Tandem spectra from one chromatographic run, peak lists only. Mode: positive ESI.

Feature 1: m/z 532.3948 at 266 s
346.1893:100 260.1110:34 347.1912:21 500.3675:10 532.3911:8 291.1668:7 261.1140:6 501.3733:5 193.1030:4 530.3748:4 514.3779:4 446.3179:3 278.1584:3 414.2889:3 428.3079:2 348.1950:2 210.1293:2 383.2491:2 444.3016:2 208.1131:2 192.0788:2

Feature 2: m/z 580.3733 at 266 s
544.3947:100 306.1563:87 321.1798:42 512.3674:37 545.3975:31 546.4041:18 458.3213:18 307.1585:16 426.2923:15 220.0773:14 210.1285:12 235.1032:9 322.1847:9 580.3702:7 459.3172:6 346.1883:6 460.3349:5 547.4103:5 513.3693:4 427.2963:3 542.3813:3 280.1388:3 302.1614:3 308.1625:3 236.1062:3 548.3484:3 347.1970:2 216.0817:2

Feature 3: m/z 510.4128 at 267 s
263.2231:100 109.0366:22 264.2275:21 458.3942:13 170.1332:9 289.2397:9 135.0559:7 459.3955:6 306.2680:6 153.1033:6 111.0154:4 110.0404:4 84.0493:4 245.2102:4 107.0563:3 290.2429:3 95.0548:3 109.0746:3 81.0385:3 123.0526:3 97.0349:3 306.2446:3 121.0748:3 323.2470:3 93.0380:3 136.0590:3 261.2440:2 265.2308:2

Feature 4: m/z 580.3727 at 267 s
544.3950:100 306.1562:93 512.3682:61 321.1797:45 426.2927:33 545.4003:31 458.3207:20 220.0771:18 546.4018:15 307.1590:15 210.1285:10 235.1018:9 459.3250:9 322.1867:9 513.3722:9 580.3732:8 302.1606:6 346.1895:6 291.1689:5 460.3314:5 427.2963:4 547.4094:4 236.1062:4 280.1404:4 320.1727:3 216.0806:3 542.3804:2 308.1635:2

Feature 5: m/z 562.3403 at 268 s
153.1043:100 528.3648:56 223.1893:50 170.1337:46 508.3543:41 84.0485:41 562.3397:35 526.3474:34 109.0727:32 205.1756:29 95.0560:27 442.2844:25 135.0928:23 510.3562:23 107.0559:22 131.9954:22 180.0812:22 546.3263:21 530.3774:21 111.0883:21 529.3679:20 476.2647:20 285.2076:20 152.0842:19 275.2230:19 438.3098:19 440.2784:19 123.0907:18

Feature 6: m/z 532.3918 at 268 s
346.1891:100 260.1115:32 291.1681:30 347.1915:19 500.3679:12 153.1036:8 166.0639:7 444.3757:7 530.3228:7 292.1715:5 261.1130:5 532.3960:5 205.0889:4 480.3534:4 162.0672:4 514.3835:4 414.2896:4 206.0980:4 220.1129:3 348.1944:3 444.3078:3 530.3799:3 252.1465:3 170.1317:3 210.1273:3 374.3345:3 446.3052:2 208.1151:2

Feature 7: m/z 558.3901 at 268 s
292.1401:100 293.1425:33 153.1040:27 206.0615:21 170.1320:20 152.0832:17 180.0813:15 223.1885:14 508.3493:13 518.3774:12 109.0737:10 196.1148:9 84.0492:9 169.1010:9 440.2887:7 95.0543:7 266.1582:7 261.1821:7 519.3824:7 257.2121:6 205.1786:6 248.1486:6 544.3256:6 207.0651:6 121.0753:6 153.0831:6 526.3490:5 85.0339:5

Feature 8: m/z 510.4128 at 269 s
263.2225:100 109.0367:30 458.3954:20 264.2267:19 153.1042:18 170.1322:18 289.2392:15 111.0158:10 135.0547:8 81.0370:7 84.0491:7 107.0565:6 459.3975:6 95.0542:6 306.2632:5 121.0761:4 110.0330:4 290.2411:4 111.0545:4 111.0886:4 123.0905:4 109.0738:4 251.1736:4 95.0195:3 97.0347:3 265.2313:3 138.0426:3 261.2409:3

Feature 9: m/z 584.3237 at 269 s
512.3675:100 426.2922:39 513.3712:29 302.1604:12 427.2957:9 514.3785:8 546.4086:6 548.3452:5 306.1569:4 545.3984:4 210.1287:4 544.3957:3 216.0822:3 428.3046:3 321.1808:3 303.1646:2 280.1370:2

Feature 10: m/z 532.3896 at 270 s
291.1672:100 346.1891:63 496.3723:21 205.0895:19 260.1095:18 530.3226:16 292.1701:14 153.1040:13 166.0647:12 530.3792:12 162.0665:12 500.3717:11 497.3746:11 532.3943:9 206.0964:9 220.1142:9 347.1931:8 444.3786:8 383.2524:7 208.1139:6 480.3532:5 181.0508:5 414.2886:5 176.0806:5 126.0286:5 84.0493:4 252.1441:4 341.1115:4

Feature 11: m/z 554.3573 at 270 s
292.1390:100 293.1430:21 206.0620:15 518.3808:13 514.3862:7 515.3869:5 519.3855:4 516.3623:4 137.0358:3 484.3694:3 500.3706:3 84.0473:3 501.3657:2 414.2978:2 208.1129:2

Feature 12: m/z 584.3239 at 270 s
512.3681:100 426.2922:45 513.3716:33 514.3801:17 427.2949:12 302.1606:12 210.1279:10 545.3992:6 546.4084:5 548.3416:5 544.3948:5 306.1554:5 428.3061:5 216.0820:4 515.3862:4 280.1386:3 303.1655:3 550.3416:3 549.3498:2 307.1610:2

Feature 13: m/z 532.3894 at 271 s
496.3723:100 291.1675:63 497.3752:40 530.3770:19 153.1067:18 444.3784:15 530.3269:13 162.0682:12 517.3045:12 205.0894:11 292.1711:11 346.1902:11 166.0619:10 532.3951:10 383.2489:10 500.3661:9 379.1673:9 480.3539:9 444.2990:8 376.3146:7 514.3578:7 220.1118:6 341.1093:6 445.3828:6 252.1471:5 498.3730:5 482.3581:5 135.0914:5

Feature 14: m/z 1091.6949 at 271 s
326.1965:100 213.1046:35 294.1697:27 327.1982:23 496.3757:19 142.0617:18 548.3507:14 580.3730:13 144.0408:13 210.1314:12 211.1260:12 512.3674:12 291.1714:11 532.3831:10 181.0757:10 535.3190:9 562.3152:9 584.3213:9 100.0825:8 532.3511:8 497.3736:8 126.0312:7 185.1080:7 530.3248:7 153.0792:7 114.0657:7 328.2003:6 340.2114:6

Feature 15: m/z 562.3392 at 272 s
153.1046:100 223.1877:62 205.1762:40 170.1337:39 508.3523:35 109.0727:34 530.3780:32 135.0919:31 84.0500:31 190.0649:25 528.3641:24 222.0567:24 303.2182:23 562.3366:22 95.0551:22 137.0345:22 123.0900:20 182.0979:19 339.2009:19 222.0936:19 154.1051:18 257.2108:18 544.3297:18 422.2778:17 438.3092:17 321.1854:17 440.2892:17 560.3328:16

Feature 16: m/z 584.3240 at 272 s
512.3681:100 426.2919:43 513.3712:36 427.2947:12 302.1597:10 545.3984:8 514.3595:7 306.1565:7 544.3964:6 548.3450:6 303.1641:4 216.0804:4 321.1803:4 210.1286:3 546.3992:3 549.3508:2 558.0150:2 582.3657:2

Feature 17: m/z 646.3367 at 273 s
646.3350:100 389.1860:72 280.1169:23 390.1896:15 512.3669:8 241.1256:7 258.1346:6 176.0861:5 513.3737:5 281.1184:5 189.0316:4 514.3715:3 644.0054:3 391.1916:3 83.0169:3 212.1494:2 426.2947:2 259.1385:2 530.3203:2 291.1639:2 302.1570:2

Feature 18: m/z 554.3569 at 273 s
292.1391:100 293.1417:18 206.0609:15 518.3795:10 514.3824:6 515.3849:5 519.3853:4 500.3678:4 516.3862:3 432.3093:2 207.0655:2 428.3053:2 166.0616:2

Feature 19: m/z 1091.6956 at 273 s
326.1968:100 213.1053:47 294.1698:33 327.2011:19 142.0620:18 580.3698:16 496.3717:13 88.0440:13 211.1246:13 181.0746:13 126.0298:12 532.3920:12 144.0409:11 581.3749:10 340.2119:9 544.3976:9 734.4623:8 321.1785:7 584.3342:7 532.3577:7 439.2894:7 168.0808:7 562.3130:7 586.3240:6 210.1326:6 295.1745:6 214.1087:6 291.1645:6

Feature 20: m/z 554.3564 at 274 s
292.1396:100 206.0607:20 518.3797:14 293.1432:13 514.3803:6 515.3864:6 500.3663:5 484.3755:3 207.0613:3 516.3954:3 166.0607:3 414.2921:3 519.3815:3 428.3099:2

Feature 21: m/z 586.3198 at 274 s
512.3679:100 426.2931:47 514.3487:45 513.3701:28 302.1598:16 427.2946:13 545.3965:13 210.1286:11 515.3592:10 307.1613:7 558.0158:6 550.3452:6 516.3549:6 548.3402:6 306.1566:5 546.4047:5 428.3056:4 297.1876:4 303.1669:4 216.0809:3 322.1816:3 459.3313:3 280.1388:3 304.1387:3 111.0131:3 526.3561:2 551.3471:2 586.3217:2

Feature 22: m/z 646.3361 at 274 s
646.3354:100 389.1867:81 390.1889:23 280.1201:18 176.0863:14 514.3491:7 515.3799:5 258.1362:5 281.1195:5 391.1934:4 644.0088:4 514.3878:4 512.3834:4 189.0319:4 528.3414:4 241.1275:4

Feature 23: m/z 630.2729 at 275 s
512.3680:100 426.2914:37 513.3716:32 302.1617:15 427.2967:13 514.3770:9 548.3460:5 216.0824:4 549.3434:4 550.3405:3 303.1637:3

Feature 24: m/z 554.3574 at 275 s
292.1389:100 206.0604:18 293.1418:18 518.3803:10 166.0626:7 514.3802:7 516.3951:7 519.3843:5 327.2309:5 515.3873:4 428.3109:3 501.3717:3 500.3672:3 119.0584:3 236.1091:2 492.3574:2 135.0566:2

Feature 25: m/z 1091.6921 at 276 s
326.1961:100 294.1682:41 213.1059:33 142.0615:20 327.1996:19 580.3718:14 544.3908:13 211.1275:11 126.0295:11 144.0411:10 185.1094:9 581.3777:8 210.1317:8 582.3682:7 100.0819:6 153.0788:6 181.0788:6 562.3172:6 229.1377:6 168.0805:5 114.0637:5 88.0437:5 439.2840:4 98.0314:4 295.1696:4 212.1289:4 1091.6808:4 545.3953:4

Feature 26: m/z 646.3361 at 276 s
646.3337:100 389.1858:77 280.1168:28 390.1901:20 176.0850:7 258.1340:5 514.3495:4 241.1263:3 528.3682:3 281.1206:3 496.3692:3 177.0871:3

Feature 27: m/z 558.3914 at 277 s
292.1405:100 327.2343:66 293.1437:39 153.1048:34 206.0613:28 558.3906:25 170.1327:24 152.0841:23 196.1151:22 329.2324:22 169.1009:20 95.0559:16 105.0405:15 266.1592:15 298.1912:15 119.0583:14 180.0807:13 137.0350:13 109.0736:11 303.2194:11 85.0338:11 519.3789:10 261.1824:10 291.2577:9 98.0319:9 518.3784:9 81.0371:9 135.0544:9

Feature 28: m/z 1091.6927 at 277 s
326.1975:100 213.1057:36 294.1688:33 327.2008:23 580.3712:21 142.0618:20 544.3961:19 144.0421:15 210.1327:11 126.0288:10 211.1263:9 181.0766:9 168.0787:6 581.3704:6 582.3638:5 116.0442:5 185.1086:5 229.1401:5 545.3951:5 512.3718:5 100.0840:5 98.0291:4 243.1528:4 1073.7024:4 114.0640:4 496.3742:4 295.1755:4 328.2005:4

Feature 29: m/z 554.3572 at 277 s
292.1397:100 516.3975:30 206.0606:22 293.1439:18 518.3782:15 327.2341:13 515.3880:13 514.3875:11 430.3229:8 517.4020:8 169.1004:8 428.3078:7 166.0670:5 431.3268:5 153.1048:5 170.1316:5 429.3118:5 196.1137:5 500.3658:4 266.1625:4 119.0597:3 414.2961:3 152.0858:3 520.3873:3 105.0417:3 554.3600:3 424.2879:3 137.0329:2

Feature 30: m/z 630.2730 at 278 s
512.3677:100 426.2916:33 513.3716:28 514.3464:24 302.1607:13 427.2942:8 515.3525:5 548.3440:4 428.3023:4 111.0149:3 284.1514:2 516.3528:2 148.0890:2 594.2969:2 549.3596:2

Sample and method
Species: Moorena bouillonii
Instrument: impact HD
Study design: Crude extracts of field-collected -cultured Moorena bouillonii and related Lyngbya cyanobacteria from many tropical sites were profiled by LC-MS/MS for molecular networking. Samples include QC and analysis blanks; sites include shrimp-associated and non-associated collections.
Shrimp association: nonshrimp
Material: cyanobacterial biomass
Extract: dichloromethane-methanol (2:1)
Latitude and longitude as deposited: 13.44 N, 144.64 E
Setting: Guam
Dataset: Moorena bouillonii extracts
